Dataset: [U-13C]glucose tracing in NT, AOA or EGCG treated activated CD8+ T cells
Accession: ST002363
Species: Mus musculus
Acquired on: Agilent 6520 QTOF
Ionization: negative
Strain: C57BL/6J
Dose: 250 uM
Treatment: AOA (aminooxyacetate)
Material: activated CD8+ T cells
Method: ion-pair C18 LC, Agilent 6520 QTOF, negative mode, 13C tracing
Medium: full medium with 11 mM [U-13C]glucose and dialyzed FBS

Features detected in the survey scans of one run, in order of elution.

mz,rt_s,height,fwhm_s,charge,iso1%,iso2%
481.017,244,1.7e3,2,-,-,-
351.006,244,1.6e3,4,-,-,-
281.011,244,1.4e3,2,-,-,-
299.012,244,1.8e3,5,-,-,-
337.011,244,1.3e3,1,-,-,-
273.014,244,1.6e3,3,-,-,-
355.016,244,1.6e3,5,-,-,-
144.999,244,1.5e3,6,-,-,-
319.003,244,1.4e3,3,-,-,-
194.991,244,1.3e3,7,-,-,-
243.899,245,3.2e3,8,-,-,-
511.014,245,1.2e3,4,-,-,-
465.017,245,1.2e3,2,-,-,-
235.053,245,2.2e3,5,-,-,-
351.009,245,1.4e3,6,-,-,-
218.996,246,1.2e3,4,-,-,-
413.020,246,1.2e3,2,-,-,-
148.051,246,1.5e3,12,-,-,-
232.051,246,1.5e3,4,-,-,-
241.899,246,1.9e3,6,-,-,-
146.966,247,3.4e3,9,-,-,-
838.946,247,1.6e3,4,-,-,-
217.994,248,1.2e3,6,-,-,-
220.989,252,2.9e3,4,-,-,-
174.041,252,2.5e3,2,-,-,-
275.021,253,1.7e3,3,-,-,-
217.992,254,1.6e3,4,-,-,-
982.996,254,3.2e3,6,-,-,-
171.012,254,2.1e3,2,-,-,-
457.236,254,1.8e3,5,1,25,-
110.976,254,1.7e3,4,-,-,-
130.023,255,3.9e3,2,-,-,-
129.019,255,2.6e3,2,-,-,-
146.045,255,2.4e3,12,-,-,-
132.029,255,2.1e3,2,-,-,-
131.027,255,1.9e3,2,-,-,-
176.020,255,3.4e3,2,-,-,-
178.026,255,2.9e3,2,-,-,-
277.025,256,2.1e3,4,-,-,-
435.252,256,2.0e3,3,1,33,-
194.993,256,1.4e3,3,-,-,-
275.021,256,2.8e3,4,-,-,-
128.032,256,2.1e3,1,-,-,-
291.009,256,1.4e3,16,-,-,-
118.015,256,1.2e3,6,-,-,-
147.029,257,1.3e3,5,-,-,-
137.026,257,4.1e3,7,-,-,-
259.002,257,1.5e3,9,-,-,-
69.999,257,1.2e3,24,-,-,-
144.993,258,2.3e3,19,-,-,-
100.933,258,2.3e3,11,-,-,-
241.006,258,1.4e3,5,-,-,-
161.009,258,1.7e3,3,-,-,-
175.026,258,4.4e3,2,-,-,-
482.294,259,2.1e3,2,1,46,-
209.005,259,1.2e3,15,-,-,-
296.987,260,1.6e3,15,-,-,-
176.046,260,2.0e3,3,-,-,-
182.991,260,1.4e3,12,-,-,-
194.993,260,1.3e3,2,-,-,-
341.003,260,1.3e3,10,-,-,-
161.012,261,1.3e3,1,-,-,-
379.141,261,1.3e3,2,-,-,-
272.120,261,1.4e3,6,-,-,-
276.997,261,1.2e3,4,-,-,-
119.035,261,2.1e3,14,-,-,-
200.990,261,1.8e3,2,-,-,-
221.075,262,1.3e3,4,-,-,-
280.134,262,1.5e3,6,-,-,-
287.142,262,1.7e3,3,-,-,-
132.867,264,2.2e3,12,-,-,-
274.127,264,2.6e3,6,-,-,-
122.976,264,1.7e3,13,-,-,-
134.865,264,2.3e3,12,-,-,-
528.273,265,3.5e3,3,1,36,-
191.054,265,3.3e3,11,-,-,-
531.282,265,1.5e3,3,-,-,-
149.993,265,2.5e3,20,-,-,-
194.992,265,1.3e3,18,-,-,-
185.009,266,1.3e3,4,-,-,-
160.841,267,1.5e3,4,-,-,-
189.032,267,2.1e3,4,-,-,-
178.814,268,1.6e3,4,-,-,-
259.110,268,1.6e3,6,-,-,-
128.025,268,1.5e3,2,-,-,-
189.033,268,1.8e3,3,1,24,-
206.788,269,1.5e3,6,-,-,-
465.144,269,2.2e3,5,-,-,-
140.986,269,1.6e3,4,-,-,-
128.015,270,2.5e3,1,-,-,-
220.765,271,1.6e3,5,-,-,-
285.706,271,1.9e3,5,-,-,-
252.735,271,2.0e3,4,-,-,-
294.687,272,3.8e3,3,-,-,-
329.656,272,3.1e3,3,-,-,-
373.606,272,2.5e3,2,-,-,-
292.689,272,1.7e3,3,-,-,-
80.916,272,1.6e3,4,-,-,-
298.680,272,1.3e3,1,-,-,-
375.604,272,4.1e3,3,-,-,-
